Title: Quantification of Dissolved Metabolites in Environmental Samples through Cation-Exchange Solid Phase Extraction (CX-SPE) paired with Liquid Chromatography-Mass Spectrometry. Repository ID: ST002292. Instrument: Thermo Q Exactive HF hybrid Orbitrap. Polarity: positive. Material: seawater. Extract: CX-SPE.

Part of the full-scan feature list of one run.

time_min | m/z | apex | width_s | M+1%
6.06 | 138.055 | 2.4e6 | 24 | 7
6.07 | 98.091 | 5.3e5 | 26 | 9
6.09 | 91.030 | 2.7e5 | 112 | -
6.14 | 146.067 | 1.6e5 | 16 | -
6.21 | 60.045 | 3.3e5 | 50 | -
6.36 | 124.087 | 7.7e5 | 290 | -
6.36 | 85.077 | 3.0e5 | 4 | -
6.39 | 61.040 | 5.0e5 | 12 | -
6.43 | 225.033 | 1.6e5 | 13 | 12
6.47 | 125.082 | 3.7e5 | 42 | -
6.53 | 445.165 | 6.3e5 | 36 | 15
6.54 | 250.051 | 3.3e5 | 218 | 7
6.67 | 225.207 | 1.6e5 | 127 | -
6.69 | 60.045 | 2.9e5 | 5 | -
6.70 | 188.092 | 4.2e5 | 13 | 11
6.81 | 60.045 | 3.5e5 | 15 | -
6.83 | 202.017 | 1.3e6 | 8 | 8
6.83 | 245.981 | 4.6e5 | 17 | 8
6.83 | 287.007 | 3.1e5 | 17 | 11
6.83 | 243.044 | 1.6e5 | 8 | -
6.83 | 219.043 | 1.6e5 | 8 | -
6.83 | 425.008 | 1.6e5 | 10 | -
6.84 | 318.123 | 5.9e5 | 16 | -
6.84 | 403.026 | 1.5e5 | 8 | 18
6.86 | 446.991 | 1.5e5 | 13 | 20
6.91 | 99.056 | 3.9e5 | 19 | 5
6.94 | 125.082 | 3.3e5 | 10 | -
6.94 | 457.069 | 1.6e5 | 23 | 19
6.95 | 132.102 | 4.2e5 | 13 | 7
6.95 | 137.046 | 1.8e5 | 13 | -
7.03 | 60.045 | 3.5e5 | 6 | -
7.09 | 118.123 | 2.6e5 | 24 | -
7.14 | 60.045 | 3.7e5 | 7 | -
7.14 | 125.082 | 3.2e5 | 9 | -
7.19 | 125.082 | 2.8e5 | 17 | -
7.19 | 100.113 | 1.5e5 | 174 | -
7.25 | 76.076 | 1.2e6 | 19 | 3
7.25 | 60.045 | 4.0e5 | 8 | -
7.28 | 127.073 | 1.3e6 | 13 | 3
7.28 | 106.087 | 2.0e5 | 8 | -
7.36 | 213.123 | 5.1e5 | 218 | -
7.36 | 133.099 | 4.4e5 | 14 | -
7.36 | 112.051 | 2.8e5 | 12 | -
7.37 | 117.049 | 3.5e6 | 12 | 2
7.37 | 118.086 | 2.9e5 | 7 | -
7.37 | 175.102 | 2.7e5 | 10 | -
7.37 | 87.094 | 2.1e5 | 11 | -
7.45 | 60.045 | 5.4e5 | 11 | -
7.48 | 106.087 | 3.2e5 | 15 | 6
7.53 | 445.165 | 1.5e6 | 38 | -
7.59 | 60.045 | 5.5e5 | 5 | -
7.60 | 119.992 | 1.8e5 | 17 | -
7.62 | 181.011 | 8.5e7 | 17 | 3
7.62 | 180.008 | 1.4e6 | 17 | -
7.62 | 239.065 | 1.2e6 | 16 | 6
7.62 | 62.061 | 2.6e5 | 81 | -
7.65 | 60.058 | 3.9e5 | 93 | 8
7.73 | 87.092 | 2.8e7 | 3 | -
7.73 | 111.092 | 1.4e7 | 3 | -
7.73 | 101.071 | 1.2e7 | 3 | -
7.73 | 73.077 | 1.1e7 | 3 | -
7.73 | 97.077 | 7.5e6 | 3 | -
7.73 | 112.087 | 6.4e6 | 5 | 5
7.73 | 141.074 | 5.7e6 | 3 | -
7.73 | 85.077 | 5.2e6 | 3 | -
7.73 | 98.072 | 4.6e6 | 3 | -
7.73 | 83.061 | 3.4e6 | 8 | 4
7.73 | 113.108 | 3.2e6 | 3 | -
7.73 | 124.087 | 3.0e6 | 5 | 6
7.73 | 129.102 | 3.0e6 | 3 | -
7.73 | 126.103 | 2.2e6 | 4 | -
7.73 | 99.092 | 2.1e6 | 3 | -
7.73 | 186.124 | 1.7e6 | 149 | 9
7.73 | 115.087 | 1.6e6 | 3 | -
7.73 | 110.072 | 1.5e6 | 5 | -
7.73 | 140.082 | 1.3e6 | 4 | -
7.73 | 103.087 | 1.3e6 | 3 | -
7.73 | 199.127 | 1.2e6 | 6 | -
7.73 | 127.087 | 1.2e6 | 3 | -
7.73 | 154.098 | 1.2e6 | 3 | -
7.73 | 102.067 | 1.1e6 | 5 | -
7.73 | 122.072 | 9.5e5 | 3 | -
7.73 | 100.087 | 9.1e5 | 5 | -
7.73 | 136.087 | 9.1e5 | 4 | -
7.73 | 109.076 | 8.6e5 | 5 | 2
7.73 | 151.098 | 8.5e5 | 3 | -
7.73 | 138.103 | 8.4e5 | 4 | -
7.73 | 168.113 | 7.6e5 | 4 | -
7.73 | 139.098 | 7.0e5 | 3 | -
7.73 | 113.071 | 7.0e5 | 5 | -
7.73 | 142.098 | 6.9e5 | 3 | -
7.73 | 89.071 | 6.9e5 | 4 | -
7.73 | 145.097 | 6.9e5 | 6 | -
7.73 | 150.103 | 6.8e5 | 3 | -
7.73 | 117.103 | 6.7e5 | 4 | -
7.73 | 165.114 | 6.5e5 | 5 | -
7.73 | 140.118 | 6.3e5 | 4 | -
7.73 | 125.107 | 6.2e5 | 4 | -
7.73 | 163.098 | 5.8e5 | 5 | -
7.73 | 125.082 | 5.4e5 | 21 | 5
7.73 | 117.066 | 5.4e5 | 5 | -
7.73 | 125.071 | 5.0e5 | 5 | -
7.73 | 126.066 | 4.9e5 | 5 | -
7.73 | 84.056 | 4.9e5 | 5 | -
7.73 | 99.056 | 4.9e5 | 5 | -
7.73 | 128.082 | 4.7e5 | 5 | -
7.73 | 75.056 | 4.6e5 | 137 | -
7.73 | 170.129 | 4.6e5 | 5 | -
7.73 | 131.082 | 4.5e5 | 6 | -
7.73 | 190.109 | 4.5e5 | 4 | -
7.73 | 143.118 | 4.4e5 | 4 | -
7.73 | 70.066 | 4.3e5 | 4 | -
7.73 | 149.082 | 3.8e5 | 5 | -
7.73 | 178.109 | 3.8e5 | 4 | -
7.73 | 166.098 | 3.8e5 | 5 | -
7.73 | 114.067 | 3.7e5 | 5 | -
7.73 | 139.123 | 3.5e5 | 4 | -
7.73 | 148.087 | 3.4e5 | 5 | -
7.73 | 139.087 | 3.3e5 | 5 | -
7.73 | 164.093 | 3.2e5 | 5 | -
7.73 | 86.061 | 3.2e5 | 7 | -
7.73 | 208.119 | 3.2e5 | 5 | -
7.73 | 156.077 | 3.0e5 | 5 | -
7.73 | 144.077 | 2.9e5 | 5 | -
7.73 | 152.082 | 2.9e5 | 6 | -
7.73 | 184.108 | 2.9e5 | 4 | -
7.73 | 71.061 | 2.9e5 | 5 | -
7.73 | 195.124 | 2.8e5 | 5 | -
7.73 | 143.081 | 2.6e5 | 4 | -
7.73 | 138.066 | 2.5e5 | 6 | -
7.73 | 157.097 | 2.4e5 | 4 | -
7.73 | 164.118 | 2.2e5 | 6 | -
7.73 | 231.134 | 2.1e5 | 189 | -
7.73 | 123.092 | 2.1e5 | 6 | -
7.73 | 412.390 | 2.0e5 | 5 | -
7.73 | 153.102 | 2.0e5 | 6 | -
7.73 | 162.103 | 1.9e5 | 4 | -
7.73 | 204.125 | 1.8e5 | 4 | -
7.73 | 226.122 | 1.8e5 | 5 | -
7.73 | 89.035 | 1.8e5 | 7 | -
7.73 | 69.045 | 1.7e5 | 5 | -
7.73 | 189.114 | 1.7e5 | 5 | -
7.73 | 108.056 | 1.7e5 | 7 | -
7.73 | 182.093 | 1.7e5 | 7 | -
7.73 | 138.055 | 1.6e5 | 6 | -
7.73 | 180.113 | 1.6e5 | 5 | -
7.73 | 232.120 | 1.6e5 | 5 | -
7.73 | 160.108 | 1.6e5 | 6 | -
7.73 | 198.124 | 1.6e5 | 15 | -
7.73 | 187.119 | 1.5e5 | 7 | -
7.73 | 76.076 | 1.5e5 | 5 | -
7.74 | 180.109 | 1.5e5 | 4 | -
7.76 | 182.153 | 1.8e6 | 14 | 2
7.76 | 176.139 | 8.8e5 | 15 | 9
7.76 | 218.970 | 1.9e5 | 12 | -
7.78 | 124.100 | 3.5e7 | 15 | 0
7.78 | 118.086 | 1.9e7 | 16 | 5
7.78 | 230.048 | 5.6e5 | 14 | 8
7.78 | 291.112 | 3.3e5 | 12 | 10
7.78 | 123.103 | 3.2e5 | 15 | -
7.78 | 430.058 | 1.6e5 | 12 | -
7.79 | 123.097 | 8.4e5 | 15 | -
7.85 | 100.113 | 1.5e5 | 14 | -
7.92 | 155.054 | 3.6e5 | 12 | -
7.96 | 166.108 | 2.9e5 | 15 | -
8.03 | 128.954 | 1.8e5 | 22 | -
8.07 | 60.058 | 3.5e5 | 12 | -
8.18 | 124.100 | 2.3e5 | 13 | -
8.18 | 412.390 | 1.8e5 | 4 | -
8.25 | 139.050 | 7.0e5 | 13 | 6
8.28 | 138.055 | 4.2e5 | 15 | 10
8.31 | 159.076 | 2.7e5 | 107 | 8
8.31 | 100.113 | 1.6e5 | 47 | -
8.37 | 197.040 | 2.7e5 | 9 | -
8.37 | 199.038 | 2.6e5 | 9 | -
8.43 | 72.081 | 2.7e5 | 36 | -
8.53 | 250.051 | 7.1e5 | 64 | -
8.53 | 339.621 | 1.8e5 | 59 | 29
8.53 | 143.082 | 1.4e5 | 15 | -
8.54 | 445.165 | 1.9e6 | 60 | 15
8.56 | 126.137 | 1.0e6 | 10 | 5
8.56 | 80.132 | 4.4e5 | 10 | 5
8.62 | 109.076 | 1.7e5 | 70 | -
8.64 | 128.954 | 2.1e5 | 45 | -
8.64 | 127.073 | 1.6e5 | 21 | -
8.64 | 162.113 | 1.5e5 | 15 | -
8.65 | 138.974 | 2.2e5 | 13 | -
8.73 | 125.083 | 1.7e5 | 6 | -
8.75 | 155.054 | 1.7e6 | 11 | 5
8.75 | 177.036 | 6.9e5 | 10 | 6
8.76 | 152.057 | 1.5e5 | 13 | -
8.81 | 122.081 | 1.6e6 | 12 | 4
8.83 | 333.169 | 2.2e5 | 12 | 15
8.83 | 180.102 | 1.8e5 | 15 | -
8.84 | 412.390 | 1.2e6 | 4 | -
8.84 | 338.342 | 9.6e5 | 4 | 21
8.84 | 274.274 | 4.0e5 | 4 | 13
8.84 | 473.265 | 3.0e5 | 4 | 32
8.84 | 336.326 | 2.5e5 | 4 | -
8.84 | 113.035 | 2.4e5 | 8 | -
8.86 | 121.032 | 9.5e5 | 11 | 5
8.86 | 95.025 | 3.0e5 | 12 | -
8.87 | 60.045 | 8.3e5 | 70 | -
8.89 | 60.058 | 4.8e5 | 66 | -
8.90 | 256.107 | 2.1e6 | 8 | 6
8.90 | 183.965 | 8.3e5 | 13 | 3
8.90 | 161.983 | 1.8e5 | 9 | -
8.90 | 129.066 | 1.5e5 | 17 | -
8.92 | 212.095 | 5.4e7 | 196 | 7
8.92 | 367.094 | 1.1e7 | 493 | -
8.92 | 270.148 | 3.1e6 | 18 | 10
8.92 | 423.183 | 1.1e6 | 13 | 18
8.92 | 194.085 | 3.3e5 | 17 | -
8.92 | 368.050 | 3.2e5 | 8 | 16
8.92 | 340.083 | 2.1e5 | 320 | -
8.98 | 91.030 | 2.3e5 | 370 | -
9.00 | 104.071 | 1.0e6 | 226 | -
9.00 | 395.053 | 2.3e5 | 18 | 9
9.01 | 606.141 | 1.6e5 | 7 | -
9.03 | 75.056 | 2.2e5 | 64 | -
9.03 | 100.113 | 1.5e5 | 520 | -
9.09 | 446.168 | 3.0e5 | 18 | -
9.14 | 445.165 | 1.7e6 | 62 | -
9.17 | 224.128 | 1.8e5 | 11 | 12
9.22 | 155.082 | 3.9e5 | 12 | 9
9.22 | 503.124 | 1.6e5 | 21 | 34
9.25 | 80.948 | 1.7e5 | 11 | -
9.26 | 117.114 | 6.2e5 | 12 | 4
9.26 | 153.090 | 4.1e5 | 10 | 6
9.26 | 292.036 | 2.7e5 | 17 | 10
9.28 | 116.071 | 5.7e5 | 11 | 6
9.30 | 169.072 | 1.1e6 | 11 | 5
9.31 | 123.115 | 3.0e6 | 11 | 6
9.31 | 121.102 | 1.7e5 | 8 | -
9.33 | 122.109 | 6.9e5 | 11 | -
9.33 | 77.110 | 2.8e5 | 10 | 7
9.33 | 191.054 | 1.9e5 | 12 | -
9.37 | 194.118 | 1.2e6 | 16 | 11
9.42 | 60.058 | 4.4e5 | 21 | -
9.52 | 236.073 | 3.0e5 | 99 | -
9.52 | 173.056 | 1.5e5 | 10 | -
9.58 | 250.051 | 8.5e5 | 98 | -
9.66 | 106.087 | 6.9e5 | 17 | 4
9.70 | 234.077 | 6.3e6 | 108 | 8
9.72 | 93.022 | 1.6e5 | 357 | -
9.77 | 132.102 | 5.5e6 | 12 | 7
9.78 | 339.621 | 1.7e5 | 45 | -
9.83 | 60.058 | 4.0e5 | 20 | -
9.86 | 429.016 | 1.6e5 | 151 | 15
9.92 | 89.035 | 3.1e5 | 9 | -
9.96 | 60.058 | 4.5e5 | 7 | -
9.99 | 162.112 | 5.0e5 | 12 | 7
10.05 | 135.047 | 2.9e6 | 11 | 6
10.05 | 62.061 | 3.5e5 | 366 | -
10.07 | 60.058 | 4.4e5 | 7 | -
10.08 | 160.133 | 2.6e5 | 11 | 11
10.10 | 128.057 | 5.4e5 | 10 | 4
10.10 | 146.118 | 1.8e5 | 13 | -
10.13 | 129.066 | 7.1e5 | 11 | 6
10.13 | 130.123 | 2.4e5 | 209 | -
10.14 | 60.058 | 4.3e5 | 5 | -
10.17 | 87.092 | 1.2e7 | 3 | -
10.17 | 73.077 | 7.2e6 | 3 | -
10.17 | 111.092 | 5.1e6 | 3 | -
10.17 | 101.071 | 4.5e6 | 3 | 4
10.17 | 97.076 | 3.8e6 | 3 | -
10.17 | 112.087 | 3.1e6 | 4 | 6
10.17 | 98.072 | 2.3e6 | 4 | -
10.17 | 85.077 | 2.2e6 | 3 | -
10.17 | 141.074 | 2.0e6 | 3 | -
10.17 | 113.108 | 1.8e6 | 3 | -
10.17 | 124.087 | 1.7e6 | 4 | 5
10.17 | 181.011 | 1.6e6 | 4 | -
10.17 | 126.103 | 1.1e6 | 4 | -
10.17 | 129.102 | 1.0e6 | 3 | -
10.17 | 99.092 | 9.2e5 | 3 | -
10.17 | 110.072 | 9.2e5 | 4 | -
10.17 | 124.100 | 8.7e5 | 3 | -
10.17 | 102.067 | 7.8e5 | 3 | -
10.17 | 115.087 | 7.8e5 | 4 | -
10.17 | 140.082 | 6.9e5 | 3 | -
10.17 | 103.087 | 6.7e5 | 3 | -
10.17 | 154.097 | 6.1e5 | 3 | -
10.17 | 109.076 | 6.0e5 | 4 | -
10.17 | 117.114 | 5.8e5 | 5 | -
10.17 | 127.087 | 5.5e5 | 3 | -
10.17 | 137.082 | 5.2e5 | 3 | -
10.17 | 138.103 | 5.2e5 | 4 | -
10.17 | 136.087 | 4.6e5 | 3 | -
10.17 | 122.071 | 4.6e5 | 4 | -
10.17 | 113.071 | 4.5e5 | 4 | -
10.17 | 151.098 | 4.3e5 | 3 | -
10.17 | 100.087 | 4.1e5 | 4 | -
10.17 | 168.113 | 4.1e5 | 3 | -
10.17 | 116.082 | 4.1e5 | 3 | -
10.17 | 125.082 | 4.0e5 | 28 | -
10.17 | 150.103 | 3.8e5 | 3 | -
10.17 | 142.097 | 3.6e5 | 4 | -
10.17 | 89.071 | 3.6e5 | 4 | -
10.17 | 165.114 | 3.5e5 | 4 | -
10.17 | 163.098 | 3.4e5 | 4 | -
10.17 | 153.113 | 3.3e5 | 3 | -
10.17 | 155.093 | 3.3e5 | 3 | -
10.17 | 117.102 | 3.2e5 | 4 | -
10.17 | 99.056 | 3.2e5 | 4 | -
10.17 | 139.098 | 3.2e5 | 4 | -
10.17 | 117.066 | 3.1e5 | 4 | -
10.17 | 126.066 | 3.1e5 | 4 | -
10.17 | 131.082 | 3.1e5 | 4 | -
10.17 | 145.097 | 3.1e5 | 4 | -
10.17 | 152.118 | 3.1e5 | 3 | -
10.17 | 140.118 | 3.0e5 | 4 | -
10.17 | 128.082 | 2.9e5 | 4 | -
10.17 | 123.067 | 2.9e5 | 3 | -
10.17 | 180.109 | 2.8e5 | 4 | -
10.17 | 84.056 | 2.6e5 | 4 | -
10.17 | 99.067 | 2.6e5 | 3 | -
10.17 | 167.093 | 2.5e5 | 4 | -
10.17 | 125.108 | 2.4e5 | 5 | -
10.17 | 166.098 | 2.4e5 | 4 | -
10.17 | 183.124 | 2.3e5 | 3 | -
10.17 | 179.093 | 2.3e5 | 3 | -
10.17 | 190.109 | 2.2e5 | 4 | -
10.17 | 170.092 | 2.2e5 | 6 | -
10.17 | 70.066 | 2.2e5 | 4 | -
10.17 | 178.109 | 2.1e5 | 3 | -
10.17 | 194.104 | 2.1e5 | 3 | -
10.17 | 143.118 | 2.1e5 | 4 | -
10.17 | 148.087 | 2.0e5 | 4 | -
10.17 | 149.082 | 2.0e5 | 4 | -
10.17 | 170.129 | 2.0e5 | 5 | -
10.17 | 152.082 | 1.9e5 | 4 | -
10.17 | 86.061 | 1.9e5 | 147 | -
10.17 | 100.051 | 1.9e5 | 4 | -
10.17 | 71.061 | 1.8e5 | 4 | -
10.17 | 114.066 | 1.8e5 | 5 | -
10.17 | 139.087 | 1.8e5 | 4 | -
10.17 | 158.092 | 1.7e5 | 3 | -
10.17 | 138.066 | 1.7e5 | 4 | -
10.17 | 157.097 | 1.6e5 | 4 | -
10.17 | 164.093 | 1.6e5 | 3 | -
10.17 | 175.098 | 1.6e5 | 3 | -
10.17 | 195.124 | 1.6e5 | 4 | -
10.17 | 226.122 | 1.6e5 | 7 | -
10.17 | 144.077 | 1.6e5 | 5 | -
10.17 | 177.113 | 1.5e5 | 6 | -
10.22 | 236.149 | 1.5e5 | 13 | 12
10.27 | 141.074 | 3.6e5 | 5 | -
10.27 | 114.103 | 2.3e5 | 5 | -
10.27 | 102.067 | 2.0e5 | 12 | -
10.27 | 140.082 | 2.0e5 | 12 | -
10.27 | 154.097 | 1.5e5 | 12 | -
10.27 | 103.087 | 1.5e5 | 13 | -
10.29 | 87.092 | 1.8e6 | 13 | -
10.29 | 73.077 | 1.1e6 | 19 | -
10.29 | 130.047 | 8.8e5 | 12 | 2
10.29 | 111.092 | 7.9e5 | 12 | -
10.29 | 97.076 | 6.7e5 | 13 | -
10.29 | 181.011 | 2.8e5 | 5 | -
10.29 | 113.108 | 2.5e5 | 13 | -
10.29 | 130.098 | 1.8e5 | 12 | -
10.29 | 99.092 | 1.4e5 | 14 | -
10.62 | 156.077 | 2.5e5 | 41 | -
10.63 | 97.076 | 5.6e5 | 4 | -
10.63 | 141.074 | 2.0e5 | 4 | -
10.66 | 157.074 | 1.0e6 | 27 | 6
10.66 | 111.069 | 3.5e5 | 30 | -
10.66 | 176.128 | 1.6e5 | 12 | 10
10.73 | 102.092 | 2.0e5 | 143 | -
10.75 | 60.058 | 5.0e5 | 7 | -
10.75 | 100.076 | 1.9e5 | 131 | -
10.76 | 62.982 | 2.2e5 | 92 | -
10.88 | 93.074 | 1.7e6 | 14 | 3
10.88 | 253.066 | 3.4e5 | 13 | 6
10.88 | 90.055 | 3.1e5 | 13 | -
10.88 | 125.082 | 1.8e5 | 14 | -
11.03 | 125.082 | 1.7e5 | 28 | -
11.08 | 179.074 | 2.9e5 | 11 | 9
11.12 | 147.076 | 1.8e5 | 20 | -
11.25 | 87.092 | 1.0e6 | 4 | 5
11.26 | 132.077 | 1.6e5 | 11 | -
11.31 | 159.077 | 2.9e5 | 12 | 6
11.36 | 62.982 | 2.5e5 | 35 | -
11.38 | 87.092 | 1.2e6 | 4 | -
11.38 | 73.077 | 8.4e5 | 5 | -
11.38 | 101.071 | 5.5e5 | 5 | -
11.38 | 111.092 | 4.0e5 | 5 | -
11.38 | 97.076 | 4.0e5 | 5 | 4
11.38 | 85.077 | 2.3e5 | 5 | -
11.46 | 60.058 | 4.9e5 | 48 | -
11.49 | 353.056 | 1.7e6 | 22 | 11
11.54 | 375.038 | 2.8e5 | 21 | 14
11.62 | 146.092 | 3.4e5 | 10 | 6
11.64 | 101.071 | 5.4e5 | 13 | 5
11.64 | 125.082 | 1.6e5 | 66 | -
11.66 | 87.092 | 1.3e6 | 6 | -
11.66 | 73.077 | 8.8e5 | 7 | -
11.66 | 97.077 | 4.2e5 | 7 | -
11.66 | 98.072 | 3.4e5 | 13 | -
11.72 | 90.055 | 3.1e5 | 11 | -
